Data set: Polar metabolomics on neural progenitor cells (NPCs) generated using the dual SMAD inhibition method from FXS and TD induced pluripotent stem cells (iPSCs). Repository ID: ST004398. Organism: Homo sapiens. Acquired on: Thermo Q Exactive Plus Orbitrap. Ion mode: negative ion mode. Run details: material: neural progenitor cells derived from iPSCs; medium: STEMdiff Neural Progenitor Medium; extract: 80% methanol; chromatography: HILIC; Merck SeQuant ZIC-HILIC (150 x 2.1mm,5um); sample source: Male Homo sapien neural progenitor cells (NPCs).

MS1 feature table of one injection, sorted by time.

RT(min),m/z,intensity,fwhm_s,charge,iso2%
7.68,162.838,9.4e5,10,-,-
7.68,117.018,9.3e5,16,-,-
7.68,90.026,8.5e5,16,-,-
7.68,293.176,8.5e5,14,1,-
7.68,160.841,7.9e5,13,-,-
7.68,142.050,6.2e5,21,-,-
7.68,105.018,6.0e5,17,-,-
7.68,102.018,5.6e5,24,-,-
7.68,234.015,5.6e5,6,-,-
7.68,137.046,5.3e5,35,-,-
7.68,146.045,5.3e5,7,-,-
7.68,88.003,5.3e5,14,-,-
7.68,412.072,4.5e5,4,-,-
7.68,172.027,3.1e5,9,-,-
7.68,139.014,2.5e5,21,-,-
7.68,471.079,2.4e5,4,-,-
7.68,167.056,2.4e5,33,-,-
7.68,268.901,2.3e5,11,-,-
7.68,236.012,2.2e5,5,-,-
7.68,344.075,2.1e5,5,-,-
7.68,313.956,2.0e5,4,-,-
7.68,248.071,1.9e5,7,-,-
7.68,396.115,1.9e5,7,-,-
7.68,195.043,1.9e5,9,-,-
7.68,507.056,1.4e5,4,-,-
7.68,375.102,1.4e5,4,-,-
7.68,228.052,1.3e5,4,-,-
7.68,397.084,1.3e5,3,-,-
7.68,255.997,3.2e5,5,-,-
7.70,99.007,1.0e6,28,-,-
7.70,226.012,9.6e5,7,-,-
7.70,116.034,7.5e5,23,-,-
7.70,208.985,7.2e5,31,-,-
7.70,111.007,6.1e5,47,-,-
7.70,195.810,6.0e5,9,-,-
7.70,107.037,5.2e5,9,-,-
7.70,104.024,4.8e5,35,-,-
7.70,132.867,4.6e5,43,-,-
7.70,84.019,4.3e5,27,-,-
7.70,84.027,3.3e5,23,-,-
7.70,156.040,3.2e5,17,-,-
7.70,112.987,3.2e5,11,-,-
7.70,228.009,2.7e5,10,-,-
7.70,210.982,2.6e5,11,-,-
7.70,134.864,2.5e5,16,-,-
7.70,103.998,1.9e5,30,-,-
7.70,158.081,1.7e5,9,-,-
7.70,260.980,1.3e5,4,-,-
7.71,366.057,2.1e5,7,-,-
7.73,197.807,9.2e5,9,-,-
7.73,199.804,4.1e5,9,-,-
7.73,169.833,3.8e5,7,-,-
7.73,157.086,2.3e5,21,-,-
7.73,103.039,2.0e5,13,-,-
7.75,215.093,3.9e5,33,-,-
7.75,108.032,2.5e5,11,-,-
7.75,170.996,2.3e5,27,-,-
7.75,137.071,1.9e5,9,-,-
7.75,215.057,1.7e5,7,-,-
7.75,73.015,1.6e5,10,-,-
7.75,144.065,1.5e5,10,-,-
7.75,295.007,1.5e5,14,-,-
7.77,100.003,4.2e5,35,-,-
7.77,180.077,4.1e5,33,-,-
7.77,178.072,2.9e5,9,-,-
7.77,143.035,2.9e5,7,-,-
7.77,119.035,2.7e5,14,-,-
7.77,135.038,2.7e5,7,-,-
7.77,168.077,2.6e5,6,-,-
7.77,149.082,2.5e5,10,-,-
7.77,74.992,2.4e5,25,-,-
7.77,72.008,2.3e5,38,-,-
7.77,124.014,2.2e5,9,-,-
7.77,124.039,2.1e5,18,-,-
7.77,143.070,2.0e5,18,-,-
7.77,187.098,2.0e5,16,-,-
7.77,131.060,1.9e5,7,-,-
7.77,91.039,1.9e5,18,-,-
7.77,151.069,1.8e5,10,-,-
7.77,190.081,1.7e5,7,-,-
7.77,139.061,1.7e5,7,-,-
7.77,101.034,1.7e5,11,-,-
7.77,181.051,1.7e5,9,-,-
7.77,209.067,1.6e5,9,-,-
7.77,176.093,1.5e5,6,-,-
7.80,160.061,7.4e5,37,-,-
7.80,176.009,6.5e5,9,-,-
7.80,94.040,3.4e5,37,-,-
7.80,72.992,3.0e5,30,-,-
7.80,293.010,3.0e5,23,-,-
7.80,178.006,2.3e5,6,-,-
7.80,349.072,2.0e5,14,-,-
7.80,239.140,1.3e5,41,-,-
7.80,259.091,2.9e5,7,-,-
7.82,306.100,2.2e5,11,1,-
7.82,199.081,1.9e5,9,-,-
7.82,85.039,1.6e5,18,-,-
7.82,94.036,1.6e5,18,-,-
7.82,212.075,1.3e5,10,-,-
7.83,292.016,1.8e5,10,-,-
